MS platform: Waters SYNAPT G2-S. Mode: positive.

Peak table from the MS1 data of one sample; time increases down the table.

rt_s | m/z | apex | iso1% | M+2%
343 | 269.136 | 2.1e3 | - | -
343 | 303.089 | 8.2e2 | - | -
343 | 100.957 | 6.3e2 | - | -
346 | 181.072 | 6.4e2 | - | -
350 | 141.019 | 3.2e3 | - | -
350 | 141.070 | 2.7e3 | - | -
350 | 289.143 | 2.2e3 | - | -
350 | 149.060 | 1.9e3 | - | -
350 | 211.112 | 1.2e3 | - | -
355 | 431.187 | 3.5e3 | - | -
355 | 349.095 | 2.2e3 | - | -
355 | 472.157 | 1.7e3 | - | -
355 | 356.242 | 1.3e3 | - | -
355 | 205.087 | 1.0e3 | - | -
358 | 293.173 | 1.5e3 | - | -
358 | 236.169 | 1.4e3 | - | -
363 | 221.154 | 3.9e3 | - | -
363 | 273.221 | 2.1e3 | - | -
363 | 467.187 | 2.0e3 | - | -
363 | 193.122 | 1.8e3 | - | -
363 | 433.182 | 1.6e3 | - | -
363 | 251.179 | 1.6e3 | - | -
363 | 211.133 | 1.3e3 | - | -
367 | 317.211 | 3.3e3 | - | -
367 | 287.201 | 2.9e3 | - | -
367 | 161.096 | 2.9e3 | - | -
367 | 207.102 | 2.7e3 | - | -
367 | 435.162 | 2.6e3 | - | -
367 | 377.194 | 2.2e3 | - | -
367 | 397.185 | 2.1e3 | - | -
367 | 501.230 | 1.9e3 | - | -
367 | 379.173 | 1.6e3 | - | -
367 | 301.142 | 1.3e3 | - | -
367 | 133.065 | 1.2e3 | - | -
372 | 187.148 | 3.4e3 | - | -
372 | 147.117 | 3.2e3 | - | -
372 | 360.184 | 2.5e3 | - | -
372 | 379.211 | 2.1e3 | - | -
372 | 179.106 | 1.5e3 | - | -
375 | 281.173 | 3.5e3 | - | -
375 | 429.172 | 2.8e3 | - | -
375 | 399.200 | 2.6e3 | - | -
375 | 114.067 | 2.4e3 | - | -
375 | 479.187 | 1.5e3 | - | -
375 | 367.174 | 1.3e3 | - | -
375 | 325.128 | 1.3e3 | - | -
375 | 171.081 | 1.2e3 | - | -
379 | 395.240 | 3.2e3 | - | -
379 | 130.051 | 3.2e3 | - | -
379 | 355.172 | 2.2e3 | - | -
379 | 281.136 | 2.1e3 | - | -
379 | 137.060 | 2.0e3 | - | -
379 | 167.107 | 1.9e3 | - | -
379 | 309.168 | 1.7e3 | - | -
379 | 137.097 | 1.5e3 | - | -
379 | 195.138 | 1.3e3 | - | -
379 | 535.250 | 1.1e3 | - | -
384 | 430.294 | 3.4e3 | - | -
384 | 393.224 | 2.6e3 | - | -
384 | 217.123 | 2.5e3 | - | -
384 | 249.185 | 2.2e3 | - | -
384 | 503.223 | 2.2e3 | - | -
384 | 273.185 | 2.2e3 | - | -
384 | 233.116 | 2.1e3 | - | -
384 | 163.112 | 1.9e3 | - | -
384 | 307.189 | 1.0e3 | - | -
384 | 259.168 | 9.2e2 | - | -
387 | 353.157 | 3.7e3 | - | -
387 | 401.214 | 3.1e3 | - | -
387 | 381.188 | 2.8e3 | - | -
387 | 279.157 | 2.8e3 | - | -
387 | 247.169 | 2.5e3 | - | -
387 | 355.136 | 2.3e3 | - | -
387 | 481.205 | 2.3e3 | - | -
387 | 351.215 | 2.2e3 | - | -
387 | 411.235 | 2.1e3 | - | -
387 | 323.145 | 2.1e3 | - | -
387 | 217.032 | 1.9e3 | - | -
387 | 275.201 | 1.5e3 | - | -
387 | 301.181 | 1.2e3 | - | -
387 | 509.235 | 1.2e3 | - | -
387 | 451.158 | 1.2e3 | - | -
387 | 259.132 | 1.1e3 | - | -
387 | 247.131 | 1.0e3 | - | -
387 | 577.333 | 9.9e2 | - | -
392 | 249.147 | 3.7e3 | - | -
392 | 261.147 | 3.7e3 | - | -
392 | 440.197 | 2.4e3 | - | -
392 | 277.216 | 2.3e3 | - | -
392 | 337.162 | 1.8e3 | - | -
392 | 185.133 | 1.7e3 | - | -
392 | 395.205 | 1.7e3 | - | -
392 | 333.169 | 1.7e3 | - | -
392 | 191.143 | 1.7e3 | - | -
392 | 335.184 | 1.4e3 | - | -
392 | 307.152 | 1.2e3 | - | -
392 | 333.205 | 7.7e2 | - | -
396 | 107.086 | 2.7e3 | - | -
396 | 245.154 | 1.8e3 | - | -
396 | 319.189 | 1.4e3 | - | -
401 | 207.175 | 3.0e3 | - | -
401 | 339.178 | 2.8e3 | - | -
401 | 109.102 | 2.1e3 | - | -
401 | 407.203 | 2.1e3 | - | -
401 | 555.277 | 1.4e3 | - | -
401 | 275.126 | 1.1e3 | - | -
401 | 189.128 | 1.0e3 | - | -
401 | 261.185 | 1.0e3 | - | -
404 | 379.245 | 2.9e3 | - | -
404 | 467.192 | 2.7e3 | - | -
404 | 483.218 | 2.0e3 | - | -
404 | 539.281 | 1.4e3 | - | -
404 | 289.179 | 1.4e3 | - | -
404 | 277.179 | 1.3e3 | - | -
404 | 545.343 | 9.5e2 | - | -
404 | 549.375 | 8.3e2 | - | -
408 | 318.209 | 2.6e3 | - | -
408 | 281.226 | 2.4e3 | - | -
408 | 477.211 | 1.5e3 | - | -
408 | 275.162 | 1.4e3 | - | -
408 | 547.359 | 9.9e2 | - | -
408 | 229.159 | 9.5e2 | - | -
413 | 369.152 | 3.4e3 | - | -
413 | 353.194 | 3.3e3 | - | -
413 | 317.138 | 3.0e3 | - | -
413 | 365.194 | 2.7e3 | - | -
413 | 175.149 | 2.6e3 | - | -
413 | 149.133 | 2.5e3 | - | -
413 | 291.158 | 2.4e3 | - | -
413 | 457.181 | 2.4e3 | - | -
413 | 409.220 | 2.3e3 | - | -
413 | 355.209 | 1.9e3 | - | -
413 | 421.220 | 1.9e3 | - | -
413 | 391.209 | 1.7e3 | - | -
413 | 353.231 | 1.5e3 | - | -
413 | 309.205 | 1.4e3 | - | -
413 | 375.178 | 1.2e3 | - | -
413 | 227.180 | 9.5e2 | - | -
413 | 417.223 | 7.7e2 | - | -
416 | 137.133 | 2.9e3 | - | -
416 | 339.268 | 2.7e3 | - | -
416 | 377.230 | 1.7e3 | - | -
416 | 487.231 | 1.6e3 | - | -
416 | 372.219 | 1.3e3 | - | -
416 | 367.209 | 1.3e3 | - | -
416 | 347.184 | 1.2e3 | - | -
416 | 375.215 | 8.8e2 | - | -
421 | 165.091 | 2.6e3 | - | -
421 | 465.210 | 2.6e3 | - | -
421 | 213.164 | 1.8e3 | - | -
421 | 467.224 | 1.6e3 | - | -
421 | 251.163 | 1.3e3 | - | -
421 | 337.199 | 1.1e3 | - | -
421 | 217.121 | 9.0e2 | - | -
421 | 435.235 | 6.6e2 | - | -
421 | 373.198 | 6.1e2 | - | -
425 | 511.250 | 3.2e3 | - | -
425 | 537.266 | 1.7e3 | - | -
425 | 428.137 | 1.5e3 | - | -
425 | 140.069 | 1.5e3 | - | -
425 | 479.273 | 1.4e3 | - | -
425 | 189.023 | 1.1e3 | - | -
425 | 335.221 | 8.5e2 | - | -
425 | 181.011 | 8.3e2 | - | -
425 | 293.212 | 6.0e2 | - | -
430 | 163.148 | 3.5e3 | - | -
430 | 439.090 | 3.2e3 | - | -
430 | 597.154 | 2.8e3 | - | -
430 | 436.081 | 1.9e3 | - | -
430 | 260.095 | 1.8e3 | - | -
430 | 202.057 | 1.4e3 | - | -
430 | 394.156 | 1.3e3 | - | -
433 | 279.232 | 1.5e3 | - | -
433 | 383.168 | 1.5e3 | - | -
433 | 443.108 | 1.3e3 | - | -
433 | 301.075 | 1.3e3 | - | -
433 | 251.102 | 1.2e3 | - | -
433 | 403.106 | 1.2e3 | - | -
433 | 232.998 | 9.1e2 | - | -
433 | 249.147 | 5.4e2 | - | -
437 | 495.256 | 1.1e3 | - | -
437 | 305.174 | 6.3e2 | - | -
437 | 335.185 | 4.5e2 | - | -
437 | 285.187 | 3.3e2 | - | -
442 | 271.189 | 3.7e3 | - | -
442 | 217.033 | 2.5e3 | - | -
442 | 315.196 | 4.0e2 | - | -
445 | 163.113 | 1.1e3 | - | -
445 | 493.240 | 5.7e2 | - | -
445 | 291.156 | 5.6e2 | - | -
445 | 361.198 | 3.7e2 | - | -
445 | 385.179 | 3.4e2 | - | -
450 | 405.224 | 1.9e3 | - | -
450 | 233.154 | 1.2e3 | - | -
450 | 471.254 | 8.3e2 | - | -
450 | 144.992 | 5.8e2 | - | -
450 | 191.143 | 4.5e2 | - | -
450 | 251.199 | 3.3e2 | - | -
450 | 429.297 | 3.1e2 | - | -
453 | 463.232 | 2.9e3 | - | -
453 | 449.250 | 2.4e3 | - | -
453 | 493.277 | 2.3e3 | - | -
453 | 533.224 | 6.1e2 | - | -
453 | 140.993 | 4.3e2 | - | -
453 | 193.131 | 3.5e2 | - | -
453 | 143.959 | 3.3e2 | - | -
458 | 268.264 | 2.2e3 | - | -
458 | 228.269 | 1.3e3 | - | -
458 | 497.270 | 1.1e3 | - | -
458 | 417.220 | 7.2e2 | - | -
458 | 433.184 | 7.0e2 | - | -
458 | 293.208 | 5.4e2 | - | -
458 | 181.072 | 5.2e2 | - | -
458 | 113.964 | 4.7e2 | - | -
458 | 161.096 | 2.8e2 | - | -
458 | 303.195 | 2.8e2 | - | -
458 | 101.965 | 2.2e2 | - | -
462 | 137.964 | 2.1e2 | - | -
462 | 125.973 | 1.8e2 | - | -
465 | 350.254 | 2.5e3 | 39 | -
465 | 293.173 | 7.1e2 | - | -
465 | 331.210 | 3.1e2 | - | -
470 | 259.167 | 1.9e3 | - | -
470 | 219.174 | 1.4e3 | - | -
473 | 100.015 | 1.5e2 | - | -
478 | 337.235 | 2.6e3 | - | -
478 | 260.096 | 1.2e3 | - | -
478 | 280.099 | 8.5e2 | - | -
478 | 171.150 | 7.2e2 | - | -
478 | 330.233 | 5.0e2 | - | -
481 | 307.188 | 2.5e3 | - | -
481 | 427.136 | 4.6e2 | - | -
481 | 429.237 | 4.4e2 | - | -
486 | 165.991 | 4.8e2 | - | -
486 | 122.097 | 3.8e2 | - | -
486 | 259.095 | 2.9e2 | - | -
486 | 285.132 | 2.9e2 | - | -
486 | 132.056 | 2.9e2 | - | -
486 | 182.963 | 2.2e2 | - | -
486 | 443.110 | 1.8e2 | - | -
489 | 139.989 | 3.6e3 | - | -
489 | 375.213 | 2.0e3 | - | -
489 | 141.984 | 1.7e3 | - | -
489 | 354.284 | 1.0e3 | - | -
489 | 117.960 | 7.5e2 | - | -
489 | 406.156 | 6.2e2 | - | -
489 | 236.166 | 5.5e2 | - | -
489 | 102.955 | 3.8e2 | - | -
489 | 143.982 | 3.7e2 | - | -
489 | 143.959 | 3.1e2 | - | -
489 | 311.125 | 3.0e2 | - | -
489 | 323.182 | 3.0e2 | - | -
489 | 317.207 | 2.8e2 | - | -
489 | 305.210 | 2.6e2 | - | -
489 | 123.092 | 2.3e2 | - | -
489 | 125.093 | 2.3e2 | - | -
489 | 333.153 | 2.0e2 | - | -
489 | 140.997 | 2.0e2 | - | -
489 | 221.078 | 1.7e2 | - | -
493 | 100.957 | 2.0e3 | - | -
493 | 115.965 | 1.9e3 | - | -
493 | 249.183 | 1.3e3 | - | -
493 | 100.511 | 6.5e2 | - | -
493 | 321.238 | 2.8e2 | - | -
493 | 263.238 | 2.5e2 | - | -
493 | 130.066 | 1.9e2 | - | -
493 | 157.085 | 1.8e2 | - | -
498 | 315.195 | 1.5e3 | - | -
498 | 299.220 | 8.8e2 | - | -
498 | 436.344 | 6.5e2 | - | -
498 | 321.205 | 6.2e2 | - | -
498 | 126.960 | 5.5e2 | - | -
498 | 329.170 | 3.2e2 | - | -
501 | 402.358 | 3.4e3 | - | -
501 | 286.311 | 2.4e3 | - | -
501 | 163.099 | 3.1e2 | - | -
501 | 365.230 | 2.9e2 | - | -
501 | 251.163 | 2.7e2 | - | -
506 | 284.332 | 5.8e2 | - | -
506 | 317.120 | 5.4e2 | - | -
506 | 233.079 | 4.6e2 | - | -
506 | 213.112 | 3.9e2 | - | -
506 | 302.080 | 3.6e2 | - | -
506 | 165.114 | 3.0e2 | - | -
506 | 136.049 | 2.4e2 | - | -
506 | 178.123 | 1.9e2 | - | -
509 | 263.198 | 2.0e3 | - | -
509 | 220.113 | 5.2e2 | - | -
509 | 176.118 | 3.3e2 | - | -
509 | 142.987 | 2.5e2 | - | -
509 | 109.077 | 2.2e2 | - | -
509 | 226.160 | 2.1e2 | - | -
509 | 224.030 | 1.9e2 | - | -
514 | 124.965 | 1.2e3 | - | -
514 | 174.091 | 3.7e2 | - | -
517 | 269.209 | 2.2e3 | - | -
517 | 395.238 | 1.3e3 | - | -
521 | 579.352 | 3.7e3 | - | -
521 | 566.329 | 3.0e3 | - | -
521 | 638.387 | 2.5e3 | - | -
521 | 473.309 | 8.3e2 | - | -
521 | 570.338 | 4.8e2 | - | -
526 | 549.667 | 3.4e3 | - | -
526 | 542.302 | 3.2e3 | - | -
526 | 279.193 | 1.1e3 | - | -
526 | 133.086 | 7.1e2 | - | -
526 | 126.961 | 5.5e2 | - | -
529 | 573.343 | 2.0e3 | 21 | -
529 | 277.213 | 1.6e3 | - | -
534 | 537.304 | 2.1e3 | - | -
534 | 319.226 | 5.2e2 | - | -
534 | 405.170 | 2.8e2 | - | -
538 | 228.232 | 3.2e3 | - | -
538 | 683.433 | 3.0e3 | - | -
538 | 327.251 | 1.8e3 | - | -
538 | 283.224 | 1.6e3 | - | -
538 | 359.104 | 2.6e2 | - | -
542 | 291.229 | 1.3e3 | - | -
542 | 133.064 | 1.2e3 | - | -
542 | 343.131 | 8.4e2 | - | -
542 | 315.178 | 4.6e2 | - | -
546 | 550.431 | 1.4e3 | 52 | -
546 | 321.241 | 7.1e2 | - | -
546 | 619.434 | 4.0e2 | - | -
549 | 315.229 | 9.6e2 | - | -
549 | 375.218 | 5.2e2 | - | -
549 | 366.135 | 3.8e2 | - | -
554 | 228.233 | 3.1e3 | - | -
554 | 305.246 | 1.5e3 | - | -
554 | 118.066 | 5.1e2 | - | -
554 | 185.890 | 3.6e2 | - | -
554 | 263.238 | 2.8e2 | - | -
558 | 429.318 | 3.7e3 | - | -
558 | 487.358 | 5.5e2 | - | -
558 | 218.920 | 4.8e2 | - | -
558 | 284.814 | 2.9e2 | - | -
562 | 385.292 | 2.0e3 | 23 | -
562 | 283.264 | 6.8e2 | - | -
562 | 350.255 | 6.6e2 | - | -
562 | 531.383 | 5.2e2 | - | -
562 | 250.179 | 4.9e2 | - | -
562 | 164.931 | 4.4e2 | - | -
562 | 104.071 | 4.4e2 | - | -
562 | 374.304 | 3.4e2 | - | -
562 | 261.146 | 2.9e2 | - | -
562 | 338.341 | 2.7e2 | - | -
566 | 187.127 | 1.3e3 | - | -
566 | 236.167 | 1.0e3 | 22 | -
566 | 233.079 | 8.9e2 | - | -
566 | 156.043 | 7.7e2 | - | -
566 | 304.299 | 5.8e2 | - | -
566 | 281.076 | 5.4e2 | - | -
566 | 308.208 | 4.5e2 | - | -
566 | 393.298 | 4.2e2 | - | -
566 | 201.110 | 3.9e2 | - | -
566 | 622.464 | 3.9e2 | - | -
566 | 258.822 | 3.8e2 | - | -
566 | 237.000 | 3.2e2 | - | -
566 | 128.954 | 3.0e2 | - | -
566 | 279.194 | 2.9e2 | - | -
566 | 192.114 | 2.9e2 | - | -
566 | 314.341 | 2.7e2 | - | -
566 | 430.244 | 2.4e2 | - | -
571 | 327.230 | 3.4e3 | - | -
571 | 184.889 | 2.4e3 | - | -
571 | 373.233 | 2.2e3 | - | -
571 | 443.334 | 1.6e3 | - | -
571 | 371.256 | 1.6e3 | - | -
571 | 427.244 | 1.3e3 | - | -
571 | 152.023 | 6.4e2 | - | -
571 | 289.126 | 5.8e2 | - | -
571 | 242.848 | 4.6e2 | - | -
571 | 246.207 | 4.0e2 | - | -
571 | 329.229 | 3.7e2 | - | -
571 | 164.107 | 3.1e2 | - | -
571 | 333.092 | 2.6e2 | - | -
574 | 256.264 | 2.8e3 | - | -
574 | 114.067 | 1.5e3 | - | -
574 | 575.414 | 1.2e3 | - | -
574 | 398.242 | 5.9e2 | - | -
574 | 241.179 | 5.7e2 | - | -
574 | 320.865 | 5.4e2 | - | -
574 | 226.159 | 5.4e2 | - | -
574 | 336.838 | 4.7e2 | - | -
574 | 181.109 | 3.8e2 | - | -
574 | 229.156 | 3.6e2 | - | -
574 | 174.103 | 3.5e2 | - | -
574 | 133.076 | 3.5e2 | - | -
574 | 195.123 | 3.4e2 | - | -
574 | 533.219 | 2.9e2 | - | -
574 | 431.394 | 2.1e2 | - | -
578 | 399.309 | 3.3e3 | 24 | -
578 | 413.289 | 2.0e3 | - | -
578 | 152.119 | 6.8e2 | - | -
578 | 224.029 | 6.2e2 | - | -
578 | 114.092 | 6.2e2 | - | -
578 | 136.049 | 6.0e2 | - | -
578 | 215.091 | 6.0e2 | - | -
578 | 284.295 | 5.8e2 | - | -
578 | 258.281 | 5.7e2 | - | -
